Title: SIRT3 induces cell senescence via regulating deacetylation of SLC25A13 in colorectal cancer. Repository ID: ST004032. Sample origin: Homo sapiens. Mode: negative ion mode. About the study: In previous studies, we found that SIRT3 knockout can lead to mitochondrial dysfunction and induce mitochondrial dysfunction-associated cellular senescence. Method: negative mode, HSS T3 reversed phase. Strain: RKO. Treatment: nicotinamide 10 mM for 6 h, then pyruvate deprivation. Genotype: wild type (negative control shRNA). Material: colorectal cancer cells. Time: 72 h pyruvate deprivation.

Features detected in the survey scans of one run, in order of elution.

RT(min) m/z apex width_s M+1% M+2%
12.56 341.2318 2.6e5 5 - -
12.56 218.1021 2.6e5 10 - -
12.56 338.2687 2.5e5 6 - -
12.56 174.0766 2.5e5 6 - -
12.56 204.0875 2.5e5 10 - -
12.56 368.2611 2.4e5 6 - -
12.56 250.1437 2.4e5 7 - -
12.56 686.4738 2.4e5 15 - -
12.56 89.0126 2.3e5 9 - -
12.56 162.0654 2.1e5 7 - -
12.56 232.0825 2.0e5 12 - -
12.56 298.2457 2.0e5 9 - -
12.56 207.0872 1.9e5 8 - -
12.56 337.2483 1.9e5 4 - -
12.56 82.0392 1.9e5 11 - -
12.56 762.5031 1.8e5 6 - -
12.56 98.9471 1.8e5 7 - -
12.56 325.1996 1.7e5 6 - -
12.56 426.1699 1.7e5 6 - -
12.56 341.1947 1.6e5 13 - -
12.56 582.2812 1.6e5 6 - -
12.58 370.2765 1.6e6 7 23 -
12.58 101.9318 1.5e6 10 - -
12.58 131.0346 1.4e6 7 - -
12.58 714.5051 1.3e6 12 - -
12.58 716.5206 1.2e6 44 52 -
12.58 172.0611 1.1e6 64 - -
12.58 766.5364 1.0e6 11 52 21
12.58 327.2527 9.6e5 6 19 -
12.58 163.0607 9.0e5 18 - -
12.58 133.9217 7.7e5 8 - -
12.58 100.9241 7.3e5 10 - -
12.58 748.5199 6.9e5 6 37 -
12.58 310.2375 6.6e5 4 - -
12.58 746.5100 6.5e5 8 46 -
12.58 688.4894 6.2e5 9 - -
12.58 98.9373 6.2e5 9 - -
12.58 726.5410 5.9e5 8 58 -
12.58 410.1748 5.4e5 9 - -
12.58 738.5055 4.9e5 20 44 -
12.58 108.0184 4.5e5 11 - -
12.58 379.1777 4.1e5 7 - -
12.58 97.9294 3.8e5 9 - -
12.58 397.1669 3.4e5 8 - -
12.58 724.5259 3.2e5 9 - -
12.58 489.2754 3.0e5 11 - -
12.58 336.2528 3.0e5 5 - -
12.58 161.0815 2.9e5 7 - -
12.58 698.5103 2.6e5 10 - -
12.58 177.0765 2.5e5 7 - -
12.58 692.6164 2.4e5 10 67 -
12.58 322.2372 2.3e5 5 - -
12.58 138.0290 2.3e5 33 - -
12.58 214.0718 2.2e5 5 - -
12.58 227.1035 2.1e5 7 - -
12.58 160.0498 2.1e5 21 - -
12.58 189.0764 2.0e5 12 - -
12.58 216.0875 1.9e5 8 - -
12.58 328.1821 1.8e5 12 - -
12.58 141.0185 1.7e5 17 - -
12.58 355.2839 1.7e5 4 - -
12.60 388.1538 1.7e6 4 - -
12.60 464.3124 1.3e6 9 29 -
12.60 295.2265 1.2e6 6 19 -
12.60 251.1275 9.5e5 4 - -
12.60 319.2264 8.9e5 4 - -
12.60 92.0235 7.2e5 102 - -
12.60 744.5506 6.3e5 41 - -
12.60 475.2870 4.5e5 12 - -
12.60 594.3392 3.9e5 6 - -
12.60 333.2189 3.8e5 4 - -
12.60 123.0180 3.5e5 21 - -
12.60 257.2111 2.7e5 6 - -
12.60 374.2449 2.4e5 5 - -
12.60 140.0446 2.2e5 20 - -
12.60 137.0450 2.1e5 6 - -
12.60 866.5025 2.1e5 11 - -
12.60 103.0018 2.1e5 16 - -
12.60 101.9222 2.1e5 17 - -
12.60 790.5349 2.0e5 14 - -
12.60 199.0720 1.7e5 9 - -
12.60 309.2059 1.7e5 6 - -
12.61 323.1701 2.1e6 4 - -
12.61 345.2421 5.0e5 5 - -
12.61 134.0579 2.3e5 41 - -
12.61 149.0225 1.8e5 20 - -
12.63 531.1638 4.9e5 4 - -
12.63 270.2145 1.8e5 5 - -
12.64 183.9327 7.7e5 7 - -
12.64 196.0235 2.8e5 9 - -
12.64 541.3319 2.3e5 16 - -
12.64 176.0448 2.3e5 66 - -
12.64 124.9973 1.7e5 7 - -
12.66 128.9577 6.1e5 88 - -
12.66 187.1052 2.1e5 8 - -
12.66 91.0282 2.1e5 15 - -
12.68 167.0695 2.1e5 3 - -
12.68 409.3056 2.1e5 5 - -
12.69 300.2612 3.9e5 5 - -
12.69 248.0765 1.7e5 46 - -
12.73 748.5086 5.1e5 25 - -
12.78 563.3413 3.1e5 5 - -
12.78 123.0544 1.9e5 24 - -
12.79 295.2265 5.5e5 7 - -
12.79 194.9721 2.1e5 33 - -
12.79 146.0229 2.0e5 37 - -
12.81 131.0346 1.7e6 4 - -
12.81 130.0392 1.2e6 25 10 -
12.81 118.0391 1.1e6 61 - -
12.81 191.0558 1.1e6 36 - -
12.81 90.0078 7.1e5 10 - -
12.81 257.2109 6.7e5 4 - -
12.81 107.0362 3.8e5 32 - -
12.81 91.0282 2.8e5 9 - -
12.81 453.2954 2.7e5 4 - -
12.81 141.0186 2.2e5 15 - -
12.83 342.2631 9.9e5 5 - -
12.83 381.1938 8.7e5 4 24 -
12.83 427.1990 6.3e5 4 - -
12.83 390.2270 5.7e5 4 - -
12.83 374.2323 4.8e5 4 - -
12.83 118.9249 3.0e5 11 - -
12.83 430.1436 2.2e5 4 - -
12.84 84.9493 2.0e6 4 - -
12.84 165.0175 6.2e5 5 - -
12.84 317.2107 3.9e5 4 - -
12.84 580.4923 2.1e5 13 - -
12.89 271.2267 9.6e5 5 20 -
12.91 255.1953 4.6e5 5 - -
12.92 205.9647 4.8e5 23 - -
12.92 368.2790 3.9e5 5 - -
12.94 84.9493 1.8e6 5 - -
12.94 377.1409 6.8e5 5 31 -
12.94 578.2165 2.3e5 24 40 -
12.94 283.2266 2.3e5 4 - -
12.94 141.0185 1.7e5 14 - -
12.96 517.1844 7.1e5 4 - -
12.96 356.2792 4.9e5 4 - -
12.97 409.3093 2.3e5 6 - -
13.01 84.9493 1.8e6 13 - -
13.01 297.2422 1.3e6 5 23 -
13.01 523.3465 4.8e5 5 - -
13.01 277.2160 3.9e5 8 - -
13.01 115.9147 2.4e5 26 - -
13.02 343.2263 6.3e5 4 - -
13.02 400.2476 4.8e5 4 - -
13.02 373.2370 3.3e5 4 - -
13.02 277.1432 2.6e5 5 - -
13.04 131.0346 1.9e6 8 - -
13.04 499.1746 3.6e5 4 - -
13.04 312.2531 2.9e5 5 - -
13.06 155.0345 2.0e5 8 - -
13.07 382.2946 2.9e5 6 - -
13.12 115.9145 2.4e5 15 - -
13.12 119.0232 2.2e5 17 - -
13.14 131.0346 1.8e6 12 - -
13.14 109.0388 1.3e6 35 - -
13.14 157.0502 1.2e6 87 - -
13.14 186.0768 1.0e6 65 - -
13.14 132.0548 9.8e5 85 - -
13.14 120.0548 9.6e5 87 - -
13.14 171.0658 8.8e5 65 - -
13.14 147.0658 6.7e5 62 - -
13.14 354.1490 5.6e5 4 - -
13.14 371.1516 5.0e5 5 - -
13.14 507.3668 4.1e5 6 - -
13.14 338.2688 4.1e5 5 - -
13.14 144.0549 3.3e5 64 - -
13.14 161.0815 3.1e5 21 - -
13.14 212.0925 3.1e5 27 - -
13.14 599.4980 2.7e5 15 33 -
13.14 91.0282 2.6e5 17 - -
13.14 621.5182 2.5e5 4 43 -
13.15 149.0450 3.7e5 66 - -
13.15 227.2002 3.1e5 5 - -
13.15 366.2996 2.1e5 4 - -
13.15 146.0705 1.7e5 8 - -
13.19 388.2480 7.2e5 5 - -
13.19 115.9145 4.2e5 7 - -
13.19 183.0654 2.9e5 14 - -
13.19 188.0561 2.7e5 30 - -
13.19 141.0187 2.4e5 11 - -
13.19 432.1592 2.4e5 4 - -
13.20 370.2769 1.7e6 10 22 -
13.20 360.2166 1.1e6 4 - -
13.20 360.2531 1.1e6 4 - -
13.20 690.3930 8.7e5 4 48 -
13.20 390.2272 7.3e5 4 - -
13.20 349.2370 7.0e5 5 - -
13.20 420.2376 6.9e5 4 - -
13.20 333.2059 6.9e5 5 - -
13.20 404.2424 6.8e5 4 - -
13.20 358.2374 5.9e5 4 - -
13.20 362.2324 5.3e5 4 - -
13.20 351.2164 4.4e5 4 - -
13.20 726.5414 4.4e5 20 47 -
13.20 337.2371 4.1e5 4 - -
13.20 353.2317 3.8e5 4 - -
13.20 223.0962 3.8e5 4 - -
13.20 367.2111 3.8e5 5 - -
13.20 334.2375 3.7e5 4 - -
13.20 301.2160 3.1e5 6 - -
13.20 401.1620 2.8e5 4 - -
13.20 225.1118 2.5e5 6 - -
13.20 251.1276 2.4e5 7 - -
13.20 406.2219 2.4e5 4 - -
13.20 97.9294 2.3e5 20 - -
13.20 221.1169 2.1e5 6 - -
13.20 125.0225 2.1e5 36 - -
13.20 197.0807 1.6e5 7 - -
13.20 720.4966 1.6e5 4 - -
13.22 269.2111 2.0e6 7 19 -
13.22 582.5078 1.7e6 11 37 12
13.22 85.0025 1.6e6 83 - -
13.22 585.3556 4.3e5 4 - -
13.22 365.2304 3.4e5 6 - -
13.22 494.2870 2.8e5 11 - -
13.22 765.5241 2.7e5 30 - -
13.22 115.8779 2.5e5 8 - -
13.22 235.1326 2.3e5 6 - -
13.22 506.2870 2.1e5 8 - -
13.22 741.5235 2.0e5 9 - -
13.22 153.0539 2.0e5 9 - -
13.22 133.0124 2.0e5 9 - -
13.22 162.0655 1.7e5 22 - -
13.22 141.0539 1.6e5 11 - -
13.22 724.5247 1.6e5 20 - -
13.23 326.2322 1.9e6 5 - -
13.23 142.9271 1.6e6 19 - -
13.23 285.2059 1.6e6 5 - -
13.23 312.2168 1.5e6 5 20 48
13.23 310.2011 1.3e6 5 - -
13.23 165.0175 1.1e6 11 - -
13.23 377.2711 1.0e6 15 19 -
13.23 283.1902 9.8e5 5 - -
13.23 231.9303 8.7e5 7 - -
13.23 284.2219 8.4e5 5 - -
13.23 171.1009 7.0e5 5 - -
13.23 370.2220 6.8e5 5 - -
13.23 133.9217 6.5e5 12 - -
13.23 199.0960 6.0e5 5 - -
13.23 267.1954 5.9e5 4 - -
13.23 98.9373 5.7e5 9 - -
13.23 287.2215 4.7e5 3 - -
13.23 353.1989 4.6e5 14 - -
13.23 299.2579 4.5e5 4 - -
13.23 427.2981 4.2e5 6 - -
13.23 318.2537 3.7e5 6 - -
13.23 296.2219 3.5e5 4 - -
13.23 130.9271 3.3e5 11 - -
13.23 278.2113 3.1e5 4 - -
13.23 281.2109 3.0e5 4 - -
13.23 356.2615 2.8e5 7 - -
13.23 157.0852 2.7e5 21 - -
13.23 186.1118 2.7e5 8 - -
13.23 750.5405 2.7e5 10 - -
13.23 99.0433 2.4e5 15 - -
13.23 218.1022 2.2e5 9 - -
13.23 747.5145 2.0e5 18 - -
13.23 150.0654 1.8e5 22 - -
13.23 243.0986 1.7e5 23 - -
13.23 230.0666 1.7e5 15 - -
13.23 155.0696 1.6e5 15 - -
13.25 324.2166 2.1e6 5 - -
13.25 101.9319 1.3e6 9 - -
13.25 114.9322 1.0e6 19 - -
13.25 418.2582 8.9e5 3 - -
13.25 337.2041 8.8e5 21 17 -
13.25 298.2010 8.0e5 6 - -
13.25 402.2633 6.3e5 3 - -
13.25 299.2214 6.1e5 6 - -
13.25 575.3710 5.1e5 5 - -
13.25 338.2323 5.0e5 4 - -
13.25 345.2421 5.0e5 3 - -
13.25 299.1851 4.8e5 4 - -
13.25 692.6171 4.5e5 15 - -
13.25 361.2372 4.5e5 4 - -
13.25 434.3025 4.4e5 6 - -
13.25 690.6014 3.9e5 8 40 -
13.25 175.0608 3.6e5 28 - -
13.25 143.0695 3.4e5 20 - -
13.25 102.9301 3.2e5 10 - -
13.25 239.1036 2.7e5 21 - -
13.25 315.2170 2.6e5 4 - -
13.25 277.1215 2.5e5 9 - -
13.25 369.1360 2.4e5 4 - -
13.25 281.0655 2.4e5 9 - -
13.25 768.5466 1.8e5 22 - -
13.25 380.1644 1.8e5 5 - -
13.25 723.5132 1.8e5 12 - -
13.25 134.9199 1.8e5 9 - -
13.25 216.0874 1.7e5 15 - -
13.25 558.2811 1.6e5 11 - -
13.27 90.0079 8.7e5 4 - -
13.27 370.2945 7.4e5 5 - -
13.27 89.0126 2.6e5 4 - -
13.27 387.2851 2.5e5 4 - -
13.27 382.1436 2.3e5 7 - -
13.27 96.8356 2.3e5 12 - -
13.27 174.0767 2.2e5 26 - -
13.27 218.0668 2.2e5 26 - -
13.27 201.0758 2.2e5 18 - -
13.27 664.5857 2.1e5 15 - -
13.27 166.0604 1.9e5 27 - -
13.27 112.0021 1.8e5 13 - -
13.27 471.3423 1.8e5 5 - -
13.27 154.0491 1.7e5 12 - -
13.28 198.0769 8.1e5 22 - -
13.28 116.0235 7.6e5 15 - -
13.28 225.0880 5.6e5 22 - -
13.28 200.0924 4.4e5 20 - -
13.28 158.0453 4.2e5 20 - -
13.28 237.0880 3.5e5 15 - -
13.28 211.0721 3.4e5 13 - -
13.28 196.0611 3.3e5 27 - -
13.28 169.0499 3.1e5 27 - -
13.28 160.0610 3.1e5 22 - -
13.28 252.0991 3.1e5 33 - -
13.28 204.0875 2.8e5 10 - -
13.28 435.2649 2.7e5 4 - -
13.28 182.0452 2.5e5 26 - -
13.28 146.0341 2.3e5 30 - -
13.28 142.0393 2.2e5 12 - -
13.28 190.0717 2.0e5 22 - -
13.28 241.0826 1.9e5 30 - -
13.28 126.0178 1.8e5 23 - -
13.30 99.0181 4.5e5 109 - -
13.30 351.1466 2.1e5 6 - -
13.30 135.0487 1.7e5 7 - -
13.30 154.0128 1.6e5 13 - -
13.31 110.0341 1.1e6 15 - -
13.31 134.0341 9.9e5 98 - -
13.31 104.0235 2.5e5 13 - -
13.31 427.3195 2.2e5 4 - -
13.31 188.0924 2.2e5 10 - -
13.33 130.0392 1.1e6 15 - -
13.33 133.0501 8.5e5 66 - -
13.33 248.9719 7.2e5 83 - -
13.33 205.9648 3.4e5 4 - -
13.33 94.0028 2.8e5 16 - -
13.33 213.0138 2.6e5 11 - -
13.33 134.0578 1.9e5 11 - -
13.33 764.5762 1.7e5 8 - -
13.33 162.0291 1.7e5 12 - -
13.35 150.0290 3.8e5 34 - -
13.35 199.0721 2.0e5 20 - -
13.35 459.3249 1.8e5 5 - -
13.36 344.2692 3.8e5 5 - -
13.36 146.0534 3.3e5 13 - -
13.36 377.1619 3.2e5 5 - -
13.36 329.2319 3.2e5 4 - -
13.36 80.9150 3.0e5 70 - -
13.36 395.1513 2.7e5 5 - -
13.36 346.2138 2.5e5 7 - -
13.36 241.1796 2.5e5 5 - -
13.36 693.6207 2.4e5 7 - -
13.36 232.0826 2.2e5 22 - -
13.36 138.0290 2.2e5 12 - -
13.36 283.1362 2.1e5 10 - -
13.36 203.0557 1.8e5 33 - -
13.36 152.0447 1.8e5 29 - -
13.38 311.2215 1.6e6 4 - -
13.38 285.2423 1.1e6 4 - -
13.38 199.0960 1.0e6 5 - -
13.38 295.2266 8.8e5 6 - -
13.38 293.2111 7.8e5 4 - -
13.38 642.3931 7.6e5 4 33 -
13.38 364.2478 7.0e5 4 - -
13.38 309.2058 6.5e5 4 - -
13.38 336.2167 6.5e5 4 - -
13.38 338.2323 5.0e5 4 - -
13.38 773.5312 5.0e5 23 - -
13.38 201.1117 4.4e5 5 - -
13.38 334.2374 4.3e5 4 - -
13.38 443.2456 4.0e5 6 43 -
13.38 325.2369 4.0e5 6 - -
13.38 313.2369 3.6e5 6 - -
13.38 366.2270 3.5e5 4 - -
13.38 213.1117 3.5e5 7 - -
13.38 173.0451 3.3e5 34 - -
13.38 227.1274 3.0e5 7 - -
13.38 391.2591 2.9e5 4 - -
13.38 554.4766 2.8e5 6 - -
13.38 310.2376 2.7e5 4 - -
13.38 325.1993 2.7e5 5 - -
13.38 215.1274 2.6e5 13 - -
13.38 197.1167 2.3e5 5 - -
13.38 322.2374 2.1e5 4 - -
13.38 225.1117 2.0e5 7 - -
13.40 335.2456 5.0e5 3 - -
13.40 380.2428 4.8e5 5 - -
13.40 457.3151 4.6e5 4 - -
13.40 381.2300 4.1e5 20 - -
13.40 408.1592 3.8e5 5 - -
13.40 381.2448 3.5e5 8 - -
13.40 307.2265 3.1e5 4 - -
13.40 356.2617 2.3e5 5 - -
13.40 301.0706 2.2e5 7 - -
13.40 489.2549 2.0e5 9 - -
13.40 105.0439 1.8e5 42 - -
